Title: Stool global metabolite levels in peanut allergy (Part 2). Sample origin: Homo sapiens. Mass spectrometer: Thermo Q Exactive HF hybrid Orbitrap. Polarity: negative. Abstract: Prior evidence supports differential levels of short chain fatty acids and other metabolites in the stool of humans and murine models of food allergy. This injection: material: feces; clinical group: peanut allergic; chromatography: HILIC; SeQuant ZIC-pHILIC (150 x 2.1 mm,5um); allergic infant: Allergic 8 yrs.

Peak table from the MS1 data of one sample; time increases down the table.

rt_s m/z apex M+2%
1246 143.107 1.7e5 -
1247 122.967 1.5e5 -
1250 101.023 6.3e4 -
1251 116.928 7.4e4 -
1254 122.967 1.7e5 -
1254 74.993 6.2e4 -
1255 89.008 6.5e4 -
1256 93.018 4.2e4 -
1259 96.959 4.7e4 -
1263 91.039 6.7e4 -
1266 89.038 6.4e4 -
1267 145.098 4.3e4 -
1268 224.915 5.1e4 -
1272 171.139 4.3e4 -
1276 89.008 6.6e4 -
1277 94.992 1.3e5 -
1279 89.038 6.2e4 -
1281 91.039 6.7e4 -
1281 171.138 4.5e4 -
1285 105.935 4.3e4 -
1290 171.138 5.0e4 -
1293 89.039 6.3e4 -
1294 122.967 1.8e5 -
1294 94.992 1.3e5 -
1297 89.038 4.9e4 -
1298 87.008 6.5e4 -
1302 101.023 4.2e4 -
1306 122.967 1.7e5 -
1306 121.029 1.5e5 -
1309 91.039 7.5e4 -
1309 89.008 6.5e4 -
1310 111.019 4.6e4 -
1311 74.993 6.4e4 -
1313 89.038 6.6e4 -
1315 101.023 4.5e4 -
1317 89.039 6.2e4 -
1321 116.928 4.2e4 -
1325 101.023 4.5e4 -
1327 89.008 6.5e4 -
1330 122.967 1.6e5 -
1335 143.107 1.4e5 -
1336 121.029 1.3e5 -
1340 89.008 6.5e4 -
1342 111.019 5.0e4 -
1342 93.018 4.2e4 -
1343 89.038 6.8e4 -
1346 122.967 1.7e5 -
1346 76.969 4.2e4 -
1346 101.023 4.2e4 -
1347 91.039 7.7e4 -
1347 129.055 5.3e4 -
1353 93.018 4.1e4 -
1355 101.023 5.0e4 -
1356 89.038 7.0e4 -
1364 129.055 5.0e4 -
1369 111.019 4.5e4 -
1373 89.009 6.1e4 -
1378 89.008 6.4e4 -
1378 93.018 4.2e4 -
1379 143.107 1.8e5 -
1379 89.039 6.6e4 -
1379 129.055 5.1e4 -
1385 89.008 6.9e4 -
1386 101.023 5.3e4 -
1390 111.019 4.5e4 -
1391 87.008 6.6e4 -
1395 92.021 5.4e4 -
1398 122.967 1.8e5 -
1398 111.019 4.7e4 -
1399 89.038 6.1e4 -
1402 89.009 5.8e4 -
1402 129.055 5.3e4 -
1404 89.008 7.5e4 -
1408 134.960 8.7e4 -
1408 89.039 7.6e4 -
1408 101.023 5.1e4 -
1412 89.009 6.4e4 -
1412 93.018 4.8e4 -
1416 89.038 6.8e4 -
1419 117.019 4.4e4 -
1421 121.029 1.4e5 -
1423 262.907 5.5e4 -
1423 129.055 5.0e4 -
1423 111.019 4.9e4 -
1424 87.008 6.6e4 -
1424 89.038 6.3e4 -
1424 171.138 5.2e4 -
1424 288.887 5.2e4 -
1429 89.038 7.3e4 -
1429 158.943 4.3e4 -
1434 89.008 7.3e4 -
1441 74.993 6.9e4 -
1441 89.039 6.2e4 -
1442 222.915 1.4e5 -
1446 328.879 5.8e4 -
1446 93.018 4.9e4 -
1448 143.107 1.7e5 -
1448 171.139 5.3e4 -
1455 92.021 8.4e4 -
1456 89.039 7.4e4 -
1461 101.023 4.2e4 -
1464 89.008 7.2e4 -
1467 89.038 7.0e4 -
1473 89.039 7.5e4 -
1479 111.019 4.7e4 -
1480 89.009 5.0e4 -
1481 74.993 6.8e4 -
1483 134.960 8.1e4 -
1483 93.018 4.5e4 -
1485 101.023 4.4e4 -
1492 89.038 6.5e4 -
1493 134.960 8.4e4 -
1493 89.008 6.2e4 -
1493 129.055 6.2e4 -
1493 101.023 4.5e4 -
1496 111.019 4.3e4 -
1501 101.060 9.2e4 -
1503 74.993 6.1e4 -
1503 95.979 6.0e4 -
1503 89.008 4.9e4 -
1505 89.038 8.0e4 -
1506 111.019 5.1e4 -
1507 143.107 1.6e5 -
1507 394.851 6.3e4 -
1511 93.000 8.7e4 -
1514 121.029 1.7e5 -
1514 101.980 4.4e4 -
1515 143.107 1.8e5 -
1517 91.039 8.4e4 -
1517 89.009 6.3e4 -
1517 100.967 4.2e4 -
1517 101.003 4.2e4 -
1519 291.895 9.0e4 -
1520 93.018 4.7e4 -
1521 117.019 4.3e4 -
1526 101.023 4.8e4 -
1530 89.008 8.2e4 -
1530 100.966 4.9e4 -
1530 117.019 4.7e4 -
1532 95.979 6.2e4 -
1535 84.990 4.7e4 -
1539 450.841 4.2e4 -
1541 89.038 8.2e4 -
1541 101.003 5.1e4 -
1542 140.977 5.7e4 -
1543 101.023 4.8e4 -
1544 364.873 5.5e4 -
1550 344.877 8.3e4 -
1550 417.855 4.2e4 -
1551 73.028 1.3e5 -
1551 115.076 1.2e5 -
1551 89.008 7.4e4 -
1554 89.039 7.7e4 -
1554 166.054 7.1e4 -
1554 100.967 5.2e4 -
1554 101.023 4.3e4 -
1555 93.018 4.8e4 -
1556 101.003 5.8e4 -
1556 117.018 4.4e4 -
1557 89.038 8.2e4 -
1557 96.976 4.2e4 -
1560 311.891 5.3e4 -
1560 98.966 4.2e4 -
1564 89.008 8.4e4 -
1564 129.055 7.6e4 -
1567 96.987 1.1e5 -
1567 111.019 4.8e4 -
1569 89.039 9.0e4 -
1571 101.003 1.2e5 -
1571 100.967 1.1e5 -
1571 145.006 5.7e4 -
1572 156.943 2.4e5 -
1572 347.885 2.4e5 -
1572 96.987 1.6e5 -
1573 272.922 1.9e5 -
1573 506.832 9.2e4 -
1573 440.860 8.8e4 -
1573 718.761 5.7e4 -
1573 228.957 5.7e4 -
1573 378.886 4.7e4 -
1573 93.018 4.6e4 -
1574 140.977 2.5e5 -
1574 367.882 1.8e5 -
1574 612.796 1.2e5 -
1574 101.980 8.0e4 -
1574 484.850 7.8e4 -
1574 124.001 7.5e4 -
1574 356.904 6.5e4 -
1574 150.962 5.5e4 -
1574 312.914 4.5e4 -
1574 98.024 4.3e4 -
1574 233.155 4.2e4 -
1576 334.896 2.4e5 -
1577 824.725 8.3e4 -
1577 336.895 4.4e4 -
1577 140.965 4.2e4 -
1578 206.949 1.9e5 -
1578 84.990 1.5e5 -
1578 101.003 1.2e5 -
1578 145.983 8.3e4 -
